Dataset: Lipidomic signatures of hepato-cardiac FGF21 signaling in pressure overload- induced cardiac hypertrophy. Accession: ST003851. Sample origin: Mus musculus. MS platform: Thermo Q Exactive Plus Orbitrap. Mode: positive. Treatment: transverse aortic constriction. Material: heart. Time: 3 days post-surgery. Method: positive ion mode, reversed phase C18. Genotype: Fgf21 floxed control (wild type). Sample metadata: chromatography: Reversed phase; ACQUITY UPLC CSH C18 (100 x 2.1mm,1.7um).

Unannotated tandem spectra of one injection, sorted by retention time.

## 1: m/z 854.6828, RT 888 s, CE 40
(60.082 100)

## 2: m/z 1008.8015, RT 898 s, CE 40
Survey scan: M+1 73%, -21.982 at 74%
(73.106 29) (88.113 100) (184.073 39) (208.783 26) (369.954 27)

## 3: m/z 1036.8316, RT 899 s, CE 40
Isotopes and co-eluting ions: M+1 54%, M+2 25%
(88.113 100)

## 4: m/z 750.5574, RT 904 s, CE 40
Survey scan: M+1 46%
(88.113 100)

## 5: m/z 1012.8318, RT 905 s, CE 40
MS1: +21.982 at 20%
(88.113 100)

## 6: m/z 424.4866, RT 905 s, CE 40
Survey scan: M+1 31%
(57.071 7) (60.081 3) (71.086 4) (88.112 5) (89.060 5) (102.128 2) (112.911 2) (123.106 2) (123.116 2) (228.268 5) (239.149 2) (424.486 100)

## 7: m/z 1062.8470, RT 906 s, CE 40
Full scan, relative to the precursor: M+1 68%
(88.113 100)

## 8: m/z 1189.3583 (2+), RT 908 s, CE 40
(166.159 7) (202.107 43) (283.263 62) (284.184 8) (284.266 10) (285.181 16) (324.216 8) (340.281 5) (340.320 76) (341.323 11) (485.284 5) (595.436 5) (601.519 8) (623.500 5) (778.563 5) (919.635 6) (920.143 6) (1189.361 100) (1389.934 5) (1390.964 5) (1956.282 8) (1957.321 6)

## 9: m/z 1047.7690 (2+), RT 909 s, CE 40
(145.049 32) (166.158 7) (202.107 65) (203.109 6) (283.262 86) (284.186 9) (284.266 14) (285.180 13) (324.217 11) (340.320 100) (341.323 20) (366.336 7) (595.431 7) (623.498 9) (636.475 6) (737.021 6) (737.527 7) (1047.771 75) (1389.951 8) (1390.968 6) (1673.126 7) (1674.118 7)

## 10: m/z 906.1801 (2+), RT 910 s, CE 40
(128.107 6) (145.049 27) (202.107 53) (228.122 6) (283.262 88) (284.185 8) (284.266 15) (285.180 9) (324.215 8) (340.320 99) (341.323 18) (366.336 6) (453.841 6) (485.284 5) (595.431 12) (595.933 8) (623.499 8) (906.173 100) (1106.780 8) (1107.780 5) (1389.961 10) (1390.958 10)

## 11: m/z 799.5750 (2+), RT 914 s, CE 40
(123.117 10) (125.000 12) (126.054 17) (144.066 32) (145.049 27) (184.073 100) (202.107 40) (203.111 8) (283.263 43) (284.264 10) (312.254 36) (312.753 9) (340.319 38) (368.354 8) (424.820 51) (425.322 35) (438.837 10) (623.503 19) (624.509 11) (651.534 28) (652.540 17) (946.612 21)

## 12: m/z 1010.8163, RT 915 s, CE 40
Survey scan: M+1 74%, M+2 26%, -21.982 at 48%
(88.113 100) (181.091 42) (184.073 77) (408.440 49) (845.705 59) (964.722 53)

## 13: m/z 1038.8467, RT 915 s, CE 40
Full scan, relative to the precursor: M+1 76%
(88.113 100)

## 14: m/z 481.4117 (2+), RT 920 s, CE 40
(67.055 3) (69.071 2) (71.086 3) (79.055 2) (81.071 24) (84.081 14) (95.086 6) (102.092 39) (123.117 27) (128.107 3) (283.263 62) (284.265 4) (300.289 2) (340.320 52) (341.323 5) (353.292 3) (366.336 2) (481.411 100) (540.425 14) (541.429 2) (662.534 2) (679.560 4)

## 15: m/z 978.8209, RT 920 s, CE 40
(85.102 22) (102.128 100)

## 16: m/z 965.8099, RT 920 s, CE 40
(71.086 2) (88.113 100) (89.116 8) (102.128 2)

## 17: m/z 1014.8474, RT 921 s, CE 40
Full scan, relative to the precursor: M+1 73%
(71.086 2) (88.113 100)

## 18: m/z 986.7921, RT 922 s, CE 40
(74.097 45) (88.113 100) (94.939 34) (549.258 37) (554.903 41) (717.860 43) (753.876 43)

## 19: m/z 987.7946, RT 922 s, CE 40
(81.070 51) (88.113 100) (102.128 80) (140.942 36) (247.743 34) (320.216 38) (329.373 48) (335.805 38) (340.321 40) (691.544 52) (959.338 39)

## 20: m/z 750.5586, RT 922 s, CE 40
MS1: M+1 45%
(88.113 100)

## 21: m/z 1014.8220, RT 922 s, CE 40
(71.086 3) (88.113 100)

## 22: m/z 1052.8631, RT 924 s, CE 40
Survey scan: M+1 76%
(74.097 3) (85.102 24) (102.128 100)

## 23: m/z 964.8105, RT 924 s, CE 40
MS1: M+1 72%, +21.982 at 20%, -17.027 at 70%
(85.102 29) (88.113 15) (102.128 100)

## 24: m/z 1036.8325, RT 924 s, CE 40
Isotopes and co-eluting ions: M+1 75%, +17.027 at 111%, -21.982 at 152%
(76.080 63) (88.112 100) (153.062 76) (332.925 75) (382.379 66) (389.893 66) (486.653 70) (498.675 70) (538.784 77) (763.410 84) (941.058 71)

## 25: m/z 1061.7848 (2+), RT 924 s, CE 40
(166.158 7) (202.107 56) (203.110 5) (228.123 8) (283.263 44) (284.185 9) (284.267 8) (285.180 11) (311.293 34) (312.297 8) (324.217 9) (340.320 50) (341.324 11) (368.351 47) (369.354 10) (485.284 6) (651.530 5) (737.526 5) (751.038 5) (751.540 5) (1061.783 100) (1674.149 6)

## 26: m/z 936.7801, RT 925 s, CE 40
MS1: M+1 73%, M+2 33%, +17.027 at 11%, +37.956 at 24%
(74.097 100) (88.112 3)

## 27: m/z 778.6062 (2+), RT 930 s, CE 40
(116.143 3) (123.117 11) (128.107 2) (145.049 10) (202.107 19) (283.262 19) (284.184 3) (311.293 18) (324.215 2) (340.320 22) (341.323 2) (368.351 21) (369.355 2) (453.840 3) (467.856 3) (623.497 2) (651.531 2) (778.604 100) (823.596 2) (851.633 2) (1106.774 4) (1134.809 4)

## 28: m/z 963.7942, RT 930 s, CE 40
(88.112 100) (118.114 29) (177.070 29) (298.713 35) (370.157 35) (807.495 39)

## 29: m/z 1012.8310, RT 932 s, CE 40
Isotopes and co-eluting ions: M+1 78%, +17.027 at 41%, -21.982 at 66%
(81.070 81) (84.081 78) (91.055 55) (123.117 64) (124.833 57) (125.033 55) (184.073 100) (202.108 63) (222.822 47) (321.731 63) (340.323 54)

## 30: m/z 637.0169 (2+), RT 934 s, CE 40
(95.086 4) (99.044 1) (102.092 34) (123.117 15) (128.107 2) (145.049 8) (202.107 12) (283.262 22) (284.185 2) (284.266 2) (311.294 21) (312.297 2) (340.320 26) (341.323 3) (366.336 1) (368.351 24) (369.355 3) (637.017 100) (823.601 7) (824.603 2) (851.631 7) (852.633 2)

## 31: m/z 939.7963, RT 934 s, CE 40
(88.113 100) (89.116 10) (262.253 2)

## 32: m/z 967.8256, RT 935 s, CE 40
(88.113 100) (89.116 9)

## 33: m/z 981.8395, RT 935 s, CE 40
(85.102 18) (102.128 100) (103.131 10)

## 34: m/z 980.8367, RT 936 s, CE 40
(85.102 19) (102.128 100)

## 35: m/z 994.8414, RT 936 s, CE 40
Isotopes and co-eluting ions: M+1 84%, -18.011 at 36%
(86.097 4) (88.113 67) (89.116 16) (90.092 4) (99.081 4) (102.128 5) (116.107 100) (116.143 3) (125.000 3) (184.073 9)

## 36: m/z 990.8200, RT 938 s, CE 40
(88.113 100)

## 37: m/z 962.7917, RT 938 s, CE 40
(88.112 100) (93.070 56) (174.094 56) (597.904 71) (692.463 82) (889.199 94)

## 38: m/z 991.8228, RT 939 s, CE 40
(88.113 100) (89.116 8)

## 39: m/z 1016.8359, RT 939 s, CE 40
(71.086 2) (88.113 100)

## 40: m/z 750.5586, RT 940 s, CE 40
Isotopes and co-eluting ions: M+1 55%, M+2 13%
(88.113 100)

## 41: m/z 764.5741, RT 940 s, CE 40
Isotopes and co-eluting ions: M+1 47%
(60.082 9) (102.128 100)

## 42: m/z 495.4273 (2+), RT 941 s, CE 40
(69.071 2) (71.086 4) (79.055 3) (81.070 26) (84.081 16) (85.102 2) (95.086 7) (102.092 44) (123.117 28) (128.107 3) (283.262 33) (284.266 2) (311.294 32) (312.298 2) (340.320 28) (341.323 2) (368.352 24) (495.427 100) (540.424 8) (568.455 8) (679.557 2) (707.594 2)

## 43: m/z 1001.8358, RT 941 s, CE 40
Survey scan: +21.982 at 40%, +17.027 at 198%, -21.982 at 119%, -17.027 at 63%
(79.055 74) (80.058 34) (81.070 90) (88.113 31) (91.055 100) (93.070 73) (95.086 60) (105.070 52) (107.086 30) (123.116 34) (131.086 38) (170.801 30) (184.073 36) (223.799 31) (594.784 33) (654.544 53)

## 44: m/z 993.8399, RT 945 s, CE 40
(71.086 2) (88.113 100) (89.116 8)

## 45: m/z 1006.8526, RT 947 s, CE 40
(74.097 2) (85.102 21) (88.113 6) (102.128 100)

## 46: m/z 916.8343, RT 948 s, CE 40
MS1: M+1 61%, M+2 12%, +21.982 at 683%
(71.086 3) (88.113 100)

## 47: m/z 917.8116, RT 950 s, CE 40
(88.113 100) (89.116 9)

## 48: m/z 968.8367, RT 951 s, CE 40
(88.113 100)

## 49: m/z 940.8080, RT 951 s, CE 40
(74.097 58) (99.986 62) (127.998 54) (264.269 100) (397.749 56) (412.415 73) (526.375 65) (564.194 70)

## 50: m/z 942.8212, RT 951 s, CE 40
(88.113 100)

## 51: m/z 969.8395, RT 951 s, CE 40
(88.113 100) (89.116 9)

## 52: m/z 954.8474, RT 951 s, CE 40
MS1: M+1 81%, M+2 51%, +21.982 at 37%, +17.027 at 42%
(74.097 100)

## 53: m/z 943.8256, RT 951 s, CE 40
(88.113 100) (89.116 9)

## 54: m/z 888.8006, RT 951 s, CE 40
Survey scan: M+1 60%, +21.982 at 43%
(67.055 100) (95.086 69) (184.073 77) (759.193 66) (766.369 72) (793.675 55) (880.526 67)

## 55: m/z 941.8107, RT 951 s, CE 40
(142.005 38) (220.025 35) (264.268 100) (265.272 45) (358.098 34) (478.231 35) (618.618 35) (635.880 44) (653.742 37) (715.978 41) (798.953 37)

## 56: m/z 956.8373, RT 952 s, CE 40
(74.097 13) (85.102 17) (102.128 100)

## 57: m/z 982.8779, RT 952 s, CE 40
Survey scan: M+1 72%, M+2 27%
(85.102 16) (102.128 100)

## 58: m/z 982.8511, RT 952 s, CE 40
(85.102 16) (102.128 100)

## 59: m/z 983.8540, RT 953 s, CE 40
(85.102 17) (102.128 100) (103.131 11)

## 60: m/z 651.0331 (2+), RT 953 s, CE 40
(91.055 13) (93.071 8) (95.086 23) (96.588 5) (97.102 5) (102.092 89) (103.095 5) (105.070 6) (117.070 7) (121.102 5) (123.117 37) (131.086 7) (145.049 17) (202.107 28) (311.294 81) (312.297 21) (368.351 100) (369.354 32) (394.368 7) (651.033 63) (851.629 21) (852.634 17)

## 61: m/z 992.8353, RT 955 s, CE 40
(88.113 100)

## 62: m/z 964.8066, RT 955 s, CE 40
(67.055 100) (69.070 68) (81.070 79) (88.113 95) (91.054 75) (93.070 58) (153.922 50) (186.992 64) (379.032 58) (622.058 65) (624.674 64) (826.642 61)

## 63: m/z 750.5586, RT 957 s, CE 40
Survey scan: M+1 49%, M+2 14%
(88.113 100)
